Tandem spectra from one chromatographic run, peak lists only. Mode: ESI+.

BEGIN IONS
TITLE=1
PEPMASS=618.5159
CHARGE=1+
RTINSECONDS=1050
251.3116 34
305.2038 155
306.1747 47
309.3684 39
313.3688 169
314.3669 231
335.2216 365
336.3037 193
339.3187 417
361.2382 840
362.1937 999
482.9539 71
549.7784 57
573.2683 100
599.5399 48
600.3673 288
600.9393 38
601.6116 105
END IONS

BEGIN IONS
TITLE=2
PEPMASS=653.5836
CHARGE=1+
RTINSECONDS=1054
168.8675 139
264.1401 120
267.2266 140
356.2729 400
379.3816 255
380.3856 999
383.3967 109
464.2920 218
492.5593 277
516.9272 351
517.9773 319
576.4847 228
584.9635 217
606.5007 161
607.3239 164
618.5572 183
635.8029 573
636.3397 333
END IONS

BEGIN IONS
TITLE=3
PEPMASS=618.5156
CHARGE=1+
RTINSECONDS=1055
291.2657 29
305.2876 111
306.2650 103
313.3900 255
335.1762 384
336.3370 132
339.3880 300
340.3792 283
361.2271 999
362.1704 723
447.4131 41
482.7813 23
549.9177 80
573.2620 55
600.3989 140
601.1897 49
END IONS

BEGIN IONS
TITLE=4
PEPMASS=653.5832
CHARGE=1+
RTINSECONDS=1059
353.1779 162
355.2997 742
355.9984 367
379.3427 334
380.3298 999
381.3083 91
382.1764 140
421.4496 154
438.4147 98
491.0390 133
492.3841 343
517.0674 223
576.4004 653
585.7626 238
590.9435 100
607.7018 404
618.5004 93
636.5753 233
END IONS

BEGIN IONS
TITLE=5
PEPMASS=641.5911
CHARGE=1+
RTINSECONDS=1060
255.2296 162
283.1785 859
284.1890 192
313.2940 389
339.3831 386
340.1848 540
341.3674 629
342.2408 999
359.0453 825
367.2757 204
368.4014 382
465.3198 151
466.5332 367
480.2196 272
504.1859 234
572.8486 920
578.4588 742
624.3354 869
END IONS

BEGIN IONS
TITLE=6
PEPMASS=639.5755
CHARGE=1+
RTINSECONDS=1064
263.3142 23
283.2983 22
337.3238 31
338.2188 32
339.2027 388
340.2153 421
341.2836 123
342.3484 95
359.2377 27
570.6436 43
604.4257 999
621.3448 65
622.3245 569
END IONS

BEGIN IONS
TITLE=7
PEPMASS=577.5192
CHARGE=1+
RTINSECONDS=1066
137.0785 53
149.1028 101
151.1791 70
163.2040 53
191.2320 29
205.0669 21
237.2129 22
239.0495 249
247.2241 335
264.2962 28
265.1775 999
295.3283 21
297.1888 33
303.3195 26
313.2345 310
321.2886 115
503.5033 104
END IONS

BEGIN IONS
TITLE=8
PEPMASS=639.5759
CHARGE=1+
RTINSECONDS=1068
283.3291 41
337.1964 27
338.1736 45
339.2147 405
340.2402 402
341.3509 134
342.2358 90
603.2288 28
603.7343 32
604.4482 999
621.8599 323
622.4773 440
END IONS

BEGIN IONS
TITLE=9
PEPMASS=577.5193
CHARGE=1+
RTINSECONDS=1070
137.0982 42
149.1132 94
151.1795 62
153.1664 21
163.1284 49
177.1322 41
205.1450 28
221.2474 48
239.0664 263
247.2252 296
265.1631 999
313.1900 273
321.3254 98
503.4022 89
END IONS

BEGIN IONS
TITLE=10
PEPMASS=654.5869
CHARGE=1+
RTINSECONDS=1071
296.3546 96
341.2321 191
355.2362 999
356.1960 119
381.2867 517
383.3516 189
411.0883 101
450.8661 81
479.2310 209
493.4126 247
517.7706 190
521.7383 94
528.8240 62
577.4566 306
585.8528 153
586.9561 73
619.3712 76
637.4138 174
END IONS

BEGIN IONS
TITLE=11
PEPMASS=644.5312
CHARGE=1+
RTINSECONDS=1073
303.2723 45
304.0256 28
305.1943 171
306.2209 58
337.2358 20
338.3228 27
339.2143 438
340.2424 260
341.1249 28
359.2638 274
360.1754 131
361.2239 999
362.2649 432
387.2910 24
627.3962 25
END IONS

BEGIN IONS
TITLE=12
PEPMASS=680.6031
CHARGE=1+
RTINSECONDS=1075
381.3902 387
383.1762 779
409.4078 328
424.4954 135
439.3163 142
491.4551 166
493.4105 140
554.8550 135
575.3668 862
597.0072 206
611.6810 228
620.5609 364
627.5883 147
634.5259 999
645.2651 217
662.4095 192
663.0015 194
663.5809 637
END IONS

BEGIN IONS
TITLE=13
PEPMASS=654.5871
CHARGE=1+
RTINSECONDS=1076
259.9081 120
269.0425 74
341.3275 80
355.2505 999
380.3646 124
381.3843 431
383.3594 441
465.3011 616
487.9618 77
493.2907 641
517.8682 72
562.6372 200
577.6146 218
586.7972 266
601.5965 101
619.6758 94
636.6378 484
637.4421 227
END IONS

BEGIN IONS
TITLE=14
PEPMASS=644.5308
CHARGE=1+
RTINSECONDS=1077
303.2911 43
305.1598 169
306.2652 105
337.2510 47
338.2441 48
339.2392 399
340.3288 239
341.3458 32
359.1835 194
360.1859 141
361.2200 999
362.1960 552
363.4067 31
END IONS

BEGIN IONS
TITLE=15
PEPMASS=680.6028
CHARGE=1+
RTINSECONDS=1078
380.7664 77
381.3647 313
383.3592 982
407.3969 904
409.2235 78
435.4106 136
463.7704 79
465.4546 41
537.5935 90
543.6847 232
547.2290 80
575.6057 999
611.9811 163
617.4071 249
620.3543 151
635.1818 39
663.1818 37
663.6837 271
END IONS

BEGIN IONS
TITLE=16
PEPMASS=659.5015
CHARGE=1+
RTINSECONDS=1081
287.0909 40
315.0518 99
336.0998 205
346.9091 41
377.4029 106
382.1818 57
389.3191 89
402.3658 154
445.3154 121
454.7827 112
522.8675 99
577.8182 38
590.7986 999
591.6747 246
614.1379 104
642.3199 799
END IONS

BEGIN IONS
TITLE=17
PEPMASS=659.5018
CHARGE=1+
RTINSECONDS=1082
302.9535 103
366.2727 44
378.4062 126
385.3636 36
454.9587 96
459.2727 35
487.5455 38
518.4545 35
577.0496 92
590.7037 270
591.8656 144
595.1309 92
600.5828 108
640.1818 35
642.2426 999
END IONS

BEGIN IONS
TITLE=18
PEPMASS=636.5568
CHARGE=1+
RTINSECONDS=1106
233.2269 33
329.4077 30
337.2737 172
339.1959 280
339.6992 139
365.3225 123
464.8607 47
468.9091 21
499.5925 32
500.2249 57
500.8542 274
568.0535 82
568.9500 70
591.1874 87
601.4247 883
618.7860 203
619.4613 999
628.1885 75
END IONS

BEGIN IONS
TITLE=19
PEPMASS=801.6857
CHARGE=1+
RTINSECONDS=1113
184.0627 999
545.2645 27
664.7255 186
732.5536 46
733.6519 43
783.5319 417
END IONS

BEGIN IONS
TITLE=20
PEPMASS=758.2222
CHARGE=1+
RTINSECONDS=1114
221.0668 41
249.0613 59
265.0760 69
267.1314 21
281.0087 999
340.9888 159
355.0513 80
414.9846 60
428.9243 251
502.8695 305
596.3486 31
740.4707 74
END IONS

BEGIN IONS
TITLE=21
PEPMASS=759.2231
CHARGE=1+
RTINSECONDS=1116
221.1251 40
249.0288 37
264.9160 67
266.9257 37
280.9760 999
281.9643 495
299.0658 46
340.9446 114
342.0653 91
354.9484 35
356.0518 46
415.9516 69
429.0024 169
429.9642 190
502.8418 252
503.8805 291
622.7373 36
741.5966 64
END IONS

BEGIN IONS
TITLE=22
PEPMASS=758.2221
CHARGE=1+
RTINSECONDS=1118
221.1103 40
248.9606 40
265.0934 52
267.0483 31
280.9787 999
325.0392 25
340.9600 201
354.9889 91
415.1076 63
428.9720 328
502.8749 437
600.4357 24
740.5858 69
END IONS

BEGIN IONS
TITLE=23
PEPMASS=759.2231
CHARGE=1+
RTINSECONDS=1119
221.1203 36
249.0714 48
265.0923 69
265.9338 46
280.9702 999
282.0190 577
298.7950 51
341.0256 180
342.0099 91
355.1018 65
356.0287 55
415.0002 69
416.0348 77
428.9755 262
430.0344 212
502.9037 306
503.8817 366
741.5031 82
END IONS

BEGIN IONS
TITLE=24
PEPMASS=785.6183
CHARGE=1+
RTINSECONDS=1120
269.1412 126
354.1818 55
502.4658 266
505.1381 214
512.5954 130
529.3197 216
546.0909 66
598.2728 66
648.7355 542
716.5974 999
717.8182 54
722.5455 55
738.5455 59
739.4546 53
765.3636 70
767.7273 55
END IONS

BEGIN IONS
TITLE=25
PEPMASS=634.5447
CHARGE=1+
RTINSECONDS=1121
243.2284 39
339.3437 280
351.3651 88
361.2267 72
461.3231 50
486.8247 110
498.7762 37
500.7712 87
511.0863 150
536.4093 80
550.6763 56
567.8605 419
568.8593 233
575.6806 42
591.6863 62
600.9871 195
601.5580 687
619.4965 999
END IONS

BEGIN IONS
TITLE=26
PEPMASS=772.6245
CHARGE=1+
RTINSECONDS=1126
197.1328 999
207.0489 156
231.1813 225
271.2823 258
281.0891 272
369.0802 272
419.0897 231
489.4978 175
500.3163 176
517.3080 138
579.6729 152
635.7983 315
636.8944 278
645.6816 155
703.8058 734
704.6781 158
709.4890 378
727.6677 703
END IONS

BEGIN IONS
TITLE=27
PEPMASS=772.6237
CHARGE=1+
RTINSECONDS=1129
195.7856 68
197.0571 999
222.7765 71
233.2367 71
237.0813 360
351.1421 87
481.4561 122
509.7340 100
515.2197 209
516.3737 137
527.5399 90
543.7654 81
635.7029 100
636.9818 134
638.8694 92
703.7871 166
704.6283 118
727.5463 750
END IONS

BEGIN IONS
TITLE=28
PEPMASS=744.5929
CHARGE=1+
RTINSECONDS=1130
311.3189 125
337.1317 111
355.1310 152
375.2284 111
393.1722 195
401.0488 109
422.0453 93
573.7497 522
589.8687 101
603.5837 97
607.2648 352
608.0090 564
608.7741 106
699.6492 199
709.4944 96
710.8579 111
726.5628 464
727.3524 999
END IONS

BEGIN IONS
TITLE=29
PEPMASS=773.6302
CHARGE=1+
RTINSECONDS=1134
219.2300 195
251.2334 123
287.3246 161
294.8713 148
386.1818 77
456.1818 86
457.2727 73
486.7690 122
500.3094 126
569.3301 167
576.5046 136
606.9485 121
618.5923 260
636.7220 999
637.9122 318
646.8105 246
687.1412 140
728.5644 989
END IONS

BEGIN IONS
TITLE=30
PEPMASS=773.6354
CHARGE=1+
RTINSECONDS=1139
197.2162 999
290.2297 150
305.3221 133
393.4063 164
443.5429 165
523.8049 212
527.8777 236
575.1262 149
576.1285 135
597.7662 163
615.7726 182
632.6917 131
704.8191 890
710.4036 261
726.8691 174
727.7982 245
728.7325 188
758.5948 148
END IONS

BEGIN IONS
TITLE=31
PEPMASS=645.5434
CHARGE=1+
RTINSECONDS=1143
305.0941 104
339.1731 518
361.2144 999
367.3613 75
389.2860 105
442.2192 40
449.1431 56
487.8182 25
508.8546 287
576.7407 328
593.0430 68
598.8065 82
613.3159 46
627.8182 21
END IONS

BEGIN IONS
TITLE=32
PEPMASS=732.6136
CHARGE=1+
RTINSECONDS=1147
261.1710 42
317.2745 35
337.3231 31
435.3615 194
437.3246 196
461.3695 172
463.2289 258
465.3658 43
489.3594 42
491.4426 27
517.2926 28
545.4468 39
571.3962 382
573.4733 55
599.4675 169
697.4360 80
715.4402 999
716.0227 34
END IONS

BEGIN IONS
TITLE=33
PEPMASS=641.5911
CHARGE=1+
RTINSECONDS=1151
339.2643 179
340.3626 240
341.3110 956
342.2332 830
359.1627 269
367.1812 235
368.2839 548
466.4549 288
480.7220 183
504.7180 999
514.6809 191
556.5854 117
572.9402 916
573.6371 145
606.5924 221
622.6440 173
623.7207 227
624.2820 599
END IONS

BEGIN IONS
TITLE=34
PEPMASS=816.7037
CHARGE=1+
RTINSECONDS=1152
184.0561 999
185.1714 118
519.3229 26
575.5468 46
748.6416 80
755.8720 24
798.4878 368
END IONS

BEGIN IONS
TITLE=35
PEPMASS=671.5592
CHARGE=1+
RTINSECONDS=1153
303.2764 80
333.2234 117
339.1848 270
359.1643 302
361.3004 999
367.2920 253
389.3326 567
398.2591 103
438.6763 60
504.1818 30
534.9076 103
544.8531 63
602.9283 444
603.8133 98
623.7299 93
625.1396 49
653.5282 557
654.1138 176
END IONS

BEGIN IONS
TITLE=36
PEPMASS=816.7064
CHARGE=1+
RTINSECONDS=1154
184.1745 999
185.2054 101
495.4979 29
538.4035 32
573.2343 29
601.4951 35
633.9590 29
665.0390 43
680.5902 30
681.1303 33
747.7663 42
748.5835 70
761.9037 51
771.7657 32
797.3907 76
798.6854 416
799.6752 62
END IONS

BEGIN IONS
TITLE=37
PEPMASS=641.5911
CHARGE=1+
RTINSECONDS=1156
247.3113 94
283.2326 89
340.4057 269
341.2040 391
342.4241 371
359.1285 79
367.2613 500
368.3123 325
386.6935 83
501.2251 106
515.6839 97
521.1006 176
572.7932 999
573.5941 83
578.6308 146
594.8610 126
623.9337 221
624.5361 341
END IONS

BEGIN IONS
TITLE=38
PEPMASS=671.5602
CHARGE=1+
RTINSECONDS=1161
303.2489 77
305.2062 190
337.3480 384
339.3531 252
359.3466 534
361.2306 999
369.4443 109
389.3538 447
390.2324 76
391.2762 101
398.4546 93
496.7697 97
534.6836 105
540.8612 89
545.2084 118
602.7194 350
603.2698 222
653.4559 206
END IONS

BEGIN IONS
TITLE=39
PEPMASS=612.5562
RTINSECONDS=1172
221.1211 34
223.0601 33
264.2757 76
283.2047 36
313.1773 71
339.2794 84
341.3983 52
354.9799 509
356.0619 321
357.0115 999
367.2743 33
372.9580 32
451.4239 31
476.7332 32
544.8588 62
577.3594 31
594.3973 40
595.5598 39
END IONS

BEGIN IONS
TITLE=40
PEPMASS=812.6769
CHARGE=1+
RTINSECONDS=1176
260.1818 34
338.1382 64
511.1818 38
516.4007 77
519.3066 107
570.7746 89
571.7273 34
576.1818 33
601.5929 60
661.6414 149
676.1446 106
676.7273 38
726.8376 273
743.6315 181
744.3118 75
744.8283 373
794.6861 71
795.4883 999
END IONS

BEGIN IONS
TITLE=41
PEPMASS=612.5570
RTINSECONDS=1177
221.1761 60
222.1616 36
267.0283 48
269.1426 64
281.0172 62
282.1122 65
313.1565 31
339.3072 77
341.2959 49
355.0860 633
355.9709 343
356.9843 999
373.0099 71
476.6851 30
544.9190 88
577.2928 83
595.0637 46
595.7389 35
END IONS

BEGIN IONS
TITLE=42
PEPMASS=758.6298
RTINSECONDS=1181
280.9972 752
287.2602 116
341.0842 219
429.0053 208
437.3688 500
461.3736 147
463.5028 107
487.3741 185
489.4601 175
491.3946 176
503.0307 285
517.4791 140
571.3126 348
573.3847 287
597.5103 141
601.4955 154
723.7309 146
741.4807 999
END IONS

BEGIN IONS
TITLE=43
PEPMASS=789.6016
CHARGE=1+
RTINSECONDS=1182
351.2932 55
461.3530 87
463.3522 50
485.3035 567
487.3073 70
489.3875 81
509.2996 999
511.3748 352
533.3002 132
537.3718 55
565.3644 50
617.6862 67
619.4232 493
621.4761 155
645.4274 946
652.5760 47
720.8949 53
771.6182 51
END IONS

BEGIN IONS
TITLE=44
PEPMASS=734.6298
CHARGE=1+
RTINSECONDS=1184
435.3640 44
437.2838 480
439.3742 44
461.3224 34
463.2736 779
465.3467 79
519.5099 23
573.3856 999
601.5949 57
699.5672 92
717.4767 594
END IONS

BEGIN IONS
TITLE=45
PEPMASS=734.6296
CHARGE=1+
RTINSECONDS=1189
435.2133 36
437.2904 420
439.4142 26
461.3845 36
463.2932 679
465.3506 68
491.5039 28
545.3289 28
573.4068 999
601.5262 43
699.5348 97
717.4360 490
END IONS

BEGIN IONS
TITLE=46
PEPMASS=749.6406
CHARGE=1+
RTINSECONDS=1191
398.8182 78
450.8932 195
451.7273 55
452.4933 183
574.8389 125
612.6746 154
624.0909 67
680.6852 999
681.5900 512
689.0500 143
703.4553 290
END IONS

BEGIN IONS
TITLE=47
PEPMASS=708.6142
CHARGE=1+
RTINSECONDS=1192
245.2682 32
263.1756 103
409.3838 87
411.2803 999
435.2971 489
437.3783 235
439.3673 33
463.2929 675
465.3452 124
491.4128 79
519.3839 86
521.7496 22
547.3640 710
575.4180 523
607.3768 45
663.2577 317
673.6193 21
691.4890 138
END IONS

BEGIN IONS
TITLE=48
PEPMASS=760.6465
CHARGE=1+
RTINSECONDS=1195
461.3436 39
463.2971 471
465.4303 63
571.5183 20
599.4030 496
599.9349 21
725.5027 75
743.5000 999
END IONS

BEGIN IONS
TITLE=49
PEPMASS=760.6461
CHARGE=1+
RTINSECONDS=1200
461.3014 43
463.2930 438
465.3349 52
599.4250 502
725.4856 78
743.5133 999
744.1204 23
END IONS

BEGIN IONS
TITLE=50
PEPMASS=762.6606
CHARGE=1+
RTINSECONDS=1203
462.2598 46
463.2997 237
464.2956 380
465.3302 159
466.3690 60
490.4028 21
572.4659 21
573.4741 24
574.5417 28
599.4987 120
600.4293 447
601.4539 246
726.4879 86
727.6157 59
744.5452 999
745.5609 649
END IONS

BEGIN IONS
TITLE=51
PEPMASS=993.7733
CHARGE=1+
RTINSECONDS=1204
265.2464 24
267.2519 77
269.0769 33
285.2270 23
293.2525 25
311.2994 41
364.2805 103
390.3581 136
648.3468 255
674.3877 999
958.7305 34
976.6240 322
END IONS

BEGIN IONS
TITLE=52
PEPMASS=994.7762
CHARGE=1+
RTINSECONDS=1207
267.2596 69
268.2012 29
285.2576 33
293.2776 27
311.3297 21
364.3783 141
365.3102 38
390.2587 182
391.3669 105
648.4353 249
649.3372 258
674.4124 517
675.4179 999
677.5212 42
959.5312 44
976.4583 28
977.5940 549
978.1342 39
END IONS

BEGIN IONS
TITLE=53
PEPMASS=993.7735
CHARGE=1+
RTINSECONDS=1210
267.1656 50
283.1839 25
285.1696 39
293.3069 38
311.3297 25
364.2240 116
390.2439 179
648.4048 272
674.4182 999
676.5549 21
958.6873 29
976.6374 309
END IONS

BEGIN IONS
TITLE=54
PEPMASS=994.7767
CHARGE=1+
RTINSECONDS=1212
267.2463 78
269.1846 30
281.1896 24
285.1119 35
293.3051 24
311.3342 26
364.2527 72
365.3485 64
390.2504 201
391.3936 119
596.4838 22
648.3977 243
649.3843 254
674.4280 512
675.4185 999
959.4950 24
976.5333 38
977.6591 623
END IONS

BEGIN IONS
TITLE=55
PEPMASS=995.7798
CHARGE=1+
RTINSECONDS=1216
268.3044 63
285.3392 68
286.3175 82
364.3787 117
365.3442 64
366.3459 43
390.3351 130
391.3073 190
456.2888 87
648.4209 48
649.3936 270
650.4877 332
652.5458 37
674.5378 153
675.4276 999
676.4471 972
855.8398 50
978.7422 748
END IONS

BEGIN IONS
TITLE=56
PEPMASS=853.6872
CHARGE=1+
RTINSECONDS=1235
195.1331 131
409.4138 155
551.6451 168
569.5031 135
571.6762 143
573.7111 344
588.6205 277
596.3695 249
597.5090 999
599.6845 577
600.4471 221
716.5897 687
726.5085 143
785.4598 230
807.7170 244
835.3792 839
836.1490 234
836.6805 133
END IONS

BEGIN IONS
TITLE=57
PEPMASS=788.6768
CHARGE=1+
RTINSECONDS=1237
465.3176 131
466.3977 185
488.3532 62
489.3382 133
490.3295 183
491.3820 104
492.4175 70
520.3602 116
546.3861 104
572.4199 100
599.4285 136
600.4876 417
601.5292 80
602.4491 86
626.5046 77
752.4479 111
770.5139 999
771.4725 364
END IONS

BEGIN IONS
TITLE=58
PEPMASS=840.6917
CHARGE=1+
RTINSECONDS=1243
337.2402 56
541.3736 85
542.3438 155
543.4229 106
544.3128 124
545.3599 90
546.4755 144
568.4500 52
570.3718 52
572.4685 89
596.3734 103
597.4089 188
598.4470 395
599.4323 115
600.4077 126
804.5532 110
822.5619 999
823.5934 338
END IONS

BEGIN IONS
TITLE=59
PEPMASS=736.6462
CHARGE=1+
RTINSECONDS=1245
245.2926 29
263.1478 71
437.2958 44
439.3056 790
463.2997 947
465.3386 99
491.3431 34
519.3311 37
547.4250 34
575.4279 999
719.4061 101
END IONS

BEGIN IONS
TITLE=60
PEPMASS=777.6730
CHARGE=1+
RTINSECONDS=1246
407.1231 93
421.5073 188
477.3991 295
479.3356 504
480.5883 115
547.3198 143
561.5001 146
572.4868 104
589.5457 207
601.7640 229
624.7625 100
640.7153 328
654.6799 85
708.4573 300
709.4958 136
742.6339 175
759.5730 999
760.6735 277
END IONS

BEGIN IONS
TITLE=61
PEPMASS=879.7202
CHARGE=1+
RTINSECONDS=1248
209.2271 134
473.1868 182
525.3215 102
527.5865 108
543.3619 137
581.8603 154
582.5895 99
595.5344 169
597.5519 999
599.4054 641
601.4078 95
623.5031 92
672.6398 177
753.5447 140
763.5926 89
839.4444 179
844.6017 220
861.5005 120
END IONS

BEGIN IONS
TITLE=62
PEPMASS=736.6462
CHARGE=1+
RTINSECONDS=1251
263.1754 64
437.3233 40
439.3501 828
463.2996 973
465.3342 99
491.2923 24
519.3237 37
547.4188 30
575.4261 999
719.3760 92
END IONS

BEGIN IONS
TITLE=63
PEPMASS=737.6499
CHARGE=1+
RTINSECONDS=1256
245.2150 27
263.1590 68
437.2874 47
438.3385 25
439.3022 878
440.2974 431
463.3258 999
464.3355 522
465.3464 73
466.3592 45
491.3428 33
519.3752 25
547.3299 24
574.9398 29
575.4579 782
576.4499 622
719.4482 81
720.5266 86
END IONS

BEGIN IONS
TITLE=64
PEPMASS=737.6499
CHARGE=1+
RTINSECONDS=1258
245.1344 35
263.1760 95
264.2252 41
437.2573 50
438.3612 35
439.3252 945
440.3065 549
463.2984 933
464.2940 745
465.3737 82
466.3673 66
519.3980 33
520.3385 34
548.5207 39
575.3889 775
576.4058 999
719.5077 61
720.5913 113
END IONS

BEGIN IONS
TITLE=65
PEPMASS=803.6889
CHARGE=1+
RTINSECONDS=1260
244.2848 192
455.3770 122
463.3146 101
473.4589 99
505.3795 213
533.3145 92
547.5489 130
573.3936 184
574.5429 365
575.4922 280
576.3644 243
577.5522 102
600.2839 243
601.6313 121
734.6653 284
743.6664 195
785.6763 999
786.6941 603
END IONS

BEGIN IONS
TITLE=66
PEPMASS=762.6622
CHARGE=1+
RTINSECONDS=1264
263.1801 28
463.3079 584
465.3242 702
467.3661 37
489.3014 138
491.3724 244
493.3972 43
517.3420 90
519.3444 114
545.3759 121
547.3336 167
573.4197 315
575.4155 247
601.4655 999
727.5372 141
745.4641 706
END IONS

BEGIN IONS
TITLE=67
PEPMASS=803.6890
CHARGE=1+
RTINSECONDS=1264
336.2377 63
504.4998 141
505.3126 195
506.3062 134
507.3755 126
529.2966 70
547.5536 163
549.4149 61
575.3489 434
576.6359 101
577.2578 115
600.6907 227
602.5306 160
619.6368 88
734.8168 77
767.7822 168
785.5269 786
786.4520 999
END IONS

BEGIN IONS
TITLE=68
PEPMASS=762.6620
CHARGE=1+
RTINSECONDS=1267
463.2816 596
465.3099 842
465.8462 31
467.4042 51
489.3063 248
491.3389 289
493.4602 63
517.3199 108
519.3923 189
521.4694 42
545.4080 164
547.3749 284
573.3909 334
575.3821 544
601.4186 999
727.5141 174
745.4634 823
746.0325 35
END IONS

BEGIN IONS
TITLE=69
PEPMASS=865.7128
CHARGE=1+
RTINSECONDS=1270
337.2206 96
519.3528 225
520.4023 182
543.3183 60
544.3509 66
567.3816 111
568.3597 142
569.4609 79
570.4196 120
572.3663 74
597.3775 193
598.4526 418
599.4406 172
600.4532 259
624.4008 75
830.6285 124
847.6329 132
848.5650 999
END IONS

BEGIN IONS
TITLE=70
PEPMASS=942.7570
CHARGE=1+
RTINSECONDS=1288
293.1622 36
311.2028 54
317.2237 31
335.3008 35
337.2054 85
571.5063 22
595.4038 34
597.4128 999
599.4079 90
621.3741 40
623.4319 40
645.4210 144
647.4255 197
649.4059 23
907.4784 44
925.5799 605
END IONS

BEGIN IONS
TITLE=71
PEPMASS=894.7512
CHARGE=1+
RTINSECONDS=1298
337.2353 30
338.1780 26
595.4490 57
596.4247 125
597.4273 190
598.4459 127
599.4015 166
600.5117 99
601.4313 126
859.6048 84
876.6608 25
877.6237 999
END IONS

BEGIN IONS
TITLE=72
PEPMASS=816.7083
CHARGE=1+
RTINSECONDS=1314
517.4384 58
519.3545 495
521.3240 51
545.3608 148
547.4139 58
548.4240 23
571.4042 45
573.3983 179
575.4558 35
576.4426 31
599.4421 427
601.4167 70
781.5361 89
798.5404 42
799.5524 999
END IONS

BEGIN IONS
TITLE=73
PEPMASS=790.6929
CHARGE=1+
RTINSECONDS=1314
257.1141 34
263.1627 42
313.2112 29
491.3759 333
493.3401 933
495.3158 36
517.3223 295
519.3460 747
521.3669 89
545.3505 187
547.3741 230
573.4171 999
575.4395 609
577.4089 29
601.4675 577
629.4688 27
755.5181 159
773.4982 971
END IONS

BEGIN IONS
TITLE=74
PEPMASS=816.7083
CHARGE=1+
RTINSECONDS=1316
517.3958 49
519.3865 465
521.4381 58
545.4072 127
547.3962 50
571.3887 41
573.3993 166
575.4366 35
576.4505 27
599.4315 449
601.4239 72
781.5686 84
798.5441 30
799.5581 999
END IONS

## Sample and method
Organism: Mus musculus
Acquired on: LTQ-FT Thermo Scientific
Study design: Lipid droplets were isolated from hepatocytes of mice that were fed normal chow, fasted, or fed a high-fat diet. Lipidomic profiles of triacylglycerols and phospholipids were compared to see how nutritional stress changes the lipid droplet lipidome.
Treatment: fasted, normal chow diet
Method: TG positive mode LC-MS, LTQ ion trap
Genotype: wild type
Material: hepatocyte lipid droplets
Dataset: MetaboLights MTBLS26 - GNPS Lipidomic analysis of lipid droplets from murine hepatocytes reveals distinct signatures for nutritional stress.
